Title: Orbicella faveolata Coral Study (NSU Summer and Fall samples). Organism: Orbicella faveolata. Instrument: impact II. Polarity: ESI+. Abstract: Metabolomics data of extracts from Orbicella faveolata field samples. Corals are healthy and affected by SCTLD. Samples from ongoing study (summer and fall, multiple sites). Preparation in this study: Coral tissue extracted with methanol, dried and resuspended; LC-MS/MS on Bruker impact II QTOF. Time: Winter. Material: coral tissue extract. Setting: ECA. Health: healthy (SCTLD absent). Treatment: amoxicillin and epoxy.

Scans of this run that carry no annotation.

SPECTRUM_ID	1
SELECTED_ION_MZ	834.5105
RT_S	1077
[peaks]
111.0437;47,
137.0595;237,
184.0733;846,
203.1791;49,
231.1747;106,
249.1843;209,
277.1794;1000,
278.1825;170,
341.3044;57,
351.2169;37,
364.2110;66,
617.4753;114,
618.4775;52,
649.5005;121,
650.5049;52,
802.4811;100,
803.4867;52,
834.5079;480

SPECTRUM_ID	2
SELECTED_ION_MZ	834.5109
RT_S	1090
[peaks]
111.0436;30,
137.0597;244,
184.0733;517,
203.1796;36,
231.1746;108,
249.1851;174,
277.1798;1000,
278.1831;161,
341.3053;63,
351.2152;42,
364.2119;50,
617.4763;92,
618.4812;48,
649.5028;118,
650.5054;37,
802.4828;101,
803.4868;41,
834.5098;385

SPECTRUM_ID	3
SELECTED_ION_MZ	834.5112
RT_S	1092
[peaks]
137.0595;193,
184.0735;741,
203.1811;43,
231.1741;104,
249.1855;185,
250.1909;39,
277.1798;1000,
278.1826;162,
341.3048;48,
351.2182;39,
364.2125;54,
617.4768;118,
618.4803;49,
649.5021;128,
650.5067;46,
802.4852;104,
803.4875;55,
834.5106;420

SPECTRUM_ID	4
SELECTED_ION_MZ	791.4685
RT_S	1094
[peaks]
86.0967;40,
124.9998;35,
184.0737;1000,
185.0772;32,
515.2626;38,
517.2785;41,
791.4688;240

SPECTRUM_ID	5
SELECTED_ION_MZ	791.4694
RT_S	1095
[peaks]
86.0965;39,
124.9999;32,
184.0734;1000,
185.0775;28,
515.2625;37,
517.2794;37,
791.4696;251

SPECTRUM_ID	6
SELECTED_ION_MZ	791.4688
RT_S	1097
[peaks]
86.0965;40,
125.0001;28,
184.0735;1000,
185.0769;28,
515.2627;36,
517.2772;31,
791.4686;220

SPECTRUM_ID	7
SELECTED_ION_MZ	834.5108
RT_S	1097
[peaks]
86.0967;39,
104.1069;51,
137.0596;192,
184.0735;1000,
185.0761;49,
231.1754;82,
249.1853;140,
277.1801;763,
278.1840;113,
341.3076;51,
364.2136;49,
617.4771;89,
618.4803;43,
649.5034;88,
650.5067;35,
802.4847;94,
803.4876;45,
834.5119;331

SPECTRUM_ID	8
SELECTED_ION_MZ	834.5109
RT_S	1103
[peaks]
86.0965;38,
104.1074;64,
111.0438;39,
137.0599;157,
184.0732;1000,
185.0768;50,
203.1794;39,
231.1746;77,
249.1850;146,
277.1796;691,
278.1828;118,
364.2109;35,
617.4769;91,
649.5002;92,
802.4821;80,
803.4861;38,
832.5847;50,
834.5090;345

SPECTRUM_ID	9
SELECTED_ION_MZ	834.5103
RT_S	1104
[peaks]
86.0971;34,
104.1069;74,
137.0594;125,
184.0734;1000,
185.0760;44,
196.0731;26,
231.1752;63,
249.1859;129,
277.1797;661,
278.1842;95,
364.2133;36,
617.4732;76,
618.4832;33,
649.5020;72,
650.5035;31,
802.4863;79,
803.4888;34,
834.5082;269

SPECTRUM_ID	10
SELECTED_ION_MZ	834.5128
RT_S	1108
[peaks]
86.0963;31,
104.1070;61,
124.9995;23,
137.0595;144,
184.0734;1000,
185.0771;59,
196.0732;33,
231.1741;68,
249.1851;100,
277.1799;673,
278.1828;114,
341.3066;34,
364.2113;34,
617.4750;73,
618.4817;33,
649.5023;63,
802.4805;65,
834.5111;284

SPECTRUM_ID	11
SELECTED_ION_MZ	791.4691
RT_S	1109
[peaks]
86.0963;35,
124.9999;30,
184.0732;1000,
185.0764;26,
517.2767;25,
791.4676;116

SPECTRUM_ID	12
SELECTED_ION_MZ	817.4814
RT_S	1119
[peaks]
86.0968;40,
104.1068;27,
124.9998;34,
146.9819;22,
184.0735;1000,
185.0766;49,
515.2640;54,
516.2656;21,
543.2937;48,
814.5609;23,
814.6294;27,
815.5621;23,
817.4833;372

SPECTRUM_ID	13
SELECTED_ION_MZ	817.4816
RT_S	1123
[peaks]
86.0964;52,
104.1073;27,
125.0003;28,
184.0733;1000,
185.0764;52,
243.0844;26,
515.2620;61,
543.2910;38,
814.6245;36,
815.6307;28,
817.4842;341

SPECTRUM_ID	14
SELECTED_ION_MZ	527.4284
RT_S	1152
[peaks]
389.2675;54,
456.2309;57,
527.4279;1000

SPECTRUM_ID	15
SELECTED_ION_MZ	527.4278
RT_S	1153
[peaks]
389.2698;57,
456.2316;48,
527.4285;1000

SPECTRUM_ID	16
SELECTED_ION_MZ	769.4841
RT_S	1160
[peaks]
86.0961;32,
104.1068;108,
125.0000;32,
132.1017;28,
184.0733;1000,
185.0766;52,
491.2592;23,
766.5760;38,
767.5797;37,
769.4828;165

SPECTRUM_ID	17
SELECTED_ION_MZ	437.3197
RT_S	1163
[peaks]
88.0390;46,
184.0732;159,
186.0162;43,
344.2805;230,
344.7830;148,
345.2837;55,
377.2986;1000,
378.3031;214,
393.3301;53,
437.3187;730

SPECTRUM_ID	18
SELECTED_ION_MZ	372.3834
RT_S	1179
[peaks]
74.0599;267,
372.3832;1000

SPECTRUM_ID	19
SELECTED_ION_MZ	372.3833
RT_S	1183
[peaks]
74.0601;275,
372.3829;1000

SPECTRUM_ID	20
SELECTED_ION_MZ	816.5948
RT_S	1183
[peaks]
86.0968;44,
104.1069;1000,
105.1101;66,
132.1017;343,
133.1036;24,
146.9820;21,
178.1079;73,
184.0734;393,
185.0759;24,
798.5866;91,
799.5865;53,
814.5793;57,
816.5959;957

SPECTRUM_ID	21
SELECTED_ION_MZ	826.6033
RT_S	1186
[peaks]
86.0962;36,
104.1072;244,
125.0001;26,
132.1018;83,
184.0733;1000,
185.0765;82,
823.5771;29,
823.6389;51,
824.5779;37,
824.6473;94,
826.6011;325

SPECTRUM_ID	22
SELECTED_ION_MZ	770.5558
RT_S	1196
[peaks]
86.0967;49,
104.1069;561,
105.1103;36,
124.9995;21,
132.1019;173,
178.1077;33,
184.0734;1000,
185.0771;42,
361.2742;21,
767.5833;39,
768.5869;126,
770.5543;502

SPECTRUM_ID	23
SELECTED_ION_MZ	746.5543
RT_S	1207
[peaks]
86.0967;46,
104.1070;369,
125.0002;25,
132.1018;116,
178.1076;23,
184.0733;1000,
185.0762;54,
746.5557;326

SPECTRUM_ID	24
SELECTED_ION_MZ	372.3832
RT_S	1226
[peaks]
74.0596;262,
372.3829;1000

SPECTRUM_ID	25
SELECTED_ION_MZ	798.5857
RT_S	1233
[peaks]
86.0964;49,
104.1069;508,
105.1104;23,
124.9998;28,
132.1018;160,
178.1075;30,
184.0732;1000,
185.0768;58,
796.6188;168,
798.5858;610

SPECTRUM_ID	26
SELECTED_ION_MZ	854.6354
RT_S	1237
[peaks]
86.0960;39,
104.1067;537,
132.1021;163,
184.0732;162,
854.6323;1000

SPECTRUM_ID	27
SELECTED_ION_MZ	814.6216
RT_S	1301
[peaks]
104.1075;55,
184.0736;226,
814.6174;1000

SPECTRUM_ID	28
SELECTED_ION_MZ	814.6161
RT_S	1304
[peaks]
104.1078;40,
184.0733;192,
814.6161;1000

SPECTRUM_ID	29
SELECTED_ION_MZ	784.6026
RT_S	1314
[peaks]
184.0734;1000,
185.0768;53,
236.1497;234,
498.3814;135,
522.3788;113,
523.3831;48,
784.6058;814

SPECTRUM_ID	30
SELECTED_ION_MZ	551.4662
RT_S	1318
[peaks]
95.0858;29,
111.0439;107,
135.1163;26,
137.0597;795,
138.0633;56,
147.1163;43,
149.0963;27,
161.0960;45,
175.1128;33,
203.1790;63,
231.1740;80,
249.1850;66,
276.2679;54,
277.1796;1000,
278.1830;168,
519.4375;156,
520.4441;48,
532.5056;37

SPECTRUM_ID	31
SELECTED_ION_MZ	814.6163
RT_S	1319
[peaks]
104.1066;95,
132.1032;30,
184.0732;143,
811.6243;76,
814.6162;1000

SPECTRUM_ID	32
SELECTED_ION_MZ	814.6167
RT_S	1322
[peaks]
104.1068;156,
132.1027;39,
184.0730;134,
811.6243;78,
812.6269;52,
814.6166;1000

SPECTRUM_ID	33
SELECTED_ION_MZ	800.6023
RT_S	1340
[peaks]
86.0965;45,
104.1069;1000,
105.1101;41,
132.1019;304,
133.1046;22,
178.1073;68,
184.0734;405,
185.0764;55,
797.6220;35,
798.6227;27,
800.6017;486

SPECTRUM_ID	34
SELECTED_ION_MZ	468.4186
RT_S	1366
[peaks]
81.0690;47,
83.0854;91,
97.1015;101,
468.4193;1000

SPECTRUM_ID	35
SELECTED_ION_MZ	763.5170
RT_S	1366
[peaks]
101.0710;1000,
102.0743;36,
104.1067;34,
236.1495;55,
446.3495;25,
760.6090;108,
761.6093;104

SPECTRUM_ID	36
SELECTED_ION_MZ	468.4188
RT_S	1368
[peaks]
81.0693;52,
83.0857;74,
97.1008;110,
468.4193;1000

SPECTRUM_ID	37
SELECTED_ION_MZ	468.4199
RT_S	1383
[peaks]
81.0695;49,
83.0854;86,
95.0862;25,
97.1013;112,
468.4192;1000

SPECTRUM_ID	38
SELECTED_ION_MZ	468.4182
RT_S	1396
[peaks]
81.0696;50,
83.0853;92,
97.1014;104,
468.4192;1000

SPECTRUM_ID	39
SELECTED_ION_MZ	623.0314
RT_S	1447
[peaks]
125.9910;142,
289.9439;182,
331.9529;277,
351.9594;205,
393.9717;471,
413.9789;243,
415.9743;241,
455.9886;236,
475.9922;237,
477.9900;320,
540.0039;815,
541.0068;150,
558.0185;260,
623.0304;1000

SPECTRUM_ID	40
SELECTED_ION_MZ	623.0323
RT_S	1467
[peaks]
125.9917;110,
269.9383;152,
289.9432;185,
291.9402;111,
331.9543;208,
333.9484;95,
351.9605;177,
353.9562;103,
373.9667;100,
393.9710;467,
413.9784;306,
415.9738;187,
455.9895;319,
475.9948;329,
477.9895;418,
540.0069;793,
558.0181;259,
623.0308;1000

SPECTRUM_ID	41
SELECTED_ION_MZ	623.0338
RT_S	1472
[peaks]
125.9914;119,
269.9359;101,
289.9433;164,
290.9271;129,
331.9537;316,
351.9602;167,
373.9674;87,
393.9697;408,
395.9678;92,
411.9811;96,
413.9768;264,
415.9739;171,
455.9890;279,
475.9940;307,
477.9895;396,
540.0061;737,
558.0178;328,
623.0306;1000

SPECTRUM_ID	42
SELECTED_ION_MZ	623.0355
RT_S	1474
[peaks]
125.9913;112,
289.9436;157,
290.9269;98,
291.9389;98,
309.9492;94,
329.9585;95,
331.9532;272,
351.9613;141,
353.9563;112,
393.9714;382,
413.9776;201,
415.9733;195,
455.9867;255,
475.9926;287,
477.9890;374,
540.0065;764,
558.0172;266,
623.0316;1000

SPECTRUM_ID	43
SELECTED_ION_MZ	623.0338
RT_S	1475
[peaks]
269.9383;101,
289.9433;152,
290.9270;98,
291.9388;104,
331.9545;237,
333.9488;95,
351.9604;159,
353.9539;133,
393.9702;423,
413.9768;246,
415.9723;159,
455.9867;287,
457.9827;101,
475.9940;318,
477.9894;422,
540.0045;794,
558.0164;307,
623.0304;1000

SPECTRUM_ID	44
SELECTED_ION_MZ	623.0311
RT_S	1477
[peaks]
269.9362;166,
289.9425;232,
291.9372;117,
309.9509;107,
329.9572;110,
331.9554;284,
351.9598;169,
393.9699;522,
413.9749;324,
415.9718;217,
455.9850;280,
457.9840;126,
475.9931;379,
477.9869;364,
540.0065;767,
541.0074;122,
558.0162;333,
623.0293;1000

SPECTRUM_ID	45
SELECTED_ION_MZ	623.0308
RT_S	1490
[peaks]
125.9922;104,
269.9380;145,
287.9474;98,
289.9441;184,
290.9273;116,
291.9380;126,
331.9551;325,
351.9622;150,
393.9713;337,
395.9661;132,
413.9784;266,
415.9750;171,
455.9880;295,
475.9919;346,
477.9899;357,
540.0060;793,
558.0163;303,
623.0314;1000

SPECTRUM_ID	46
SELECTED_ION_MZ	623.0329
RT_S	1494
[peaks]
125.9919;144,
269.9370;95,
274.9316;156,
289.9436;148,
291.9389;140,
331.9538;234,
351.9609;198,
353.9577;126,
393.9717;392,
413.9776;301,
415.9737;224,
455.9893;245,
457.9848;109,
475.9950;356,
477.9894;393,
540.0068;805,
558.0151;282,
623.0327;1000

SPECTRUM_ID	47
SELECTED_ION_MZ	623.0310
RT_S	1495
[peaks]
125.9912;73,
269.9370;90,
289.9437;143,
291.9405;74,
331.9545;222,
333.9518;70,
351.9608;134,
353.9550;93,
393.9722;299,
413.9782;199,
415.9741;142,
455.9886;258,
475.9939;254,
477.9906;413,
540.0069;635,
541.0105;111,
558.0178;185,
623.0328;1000
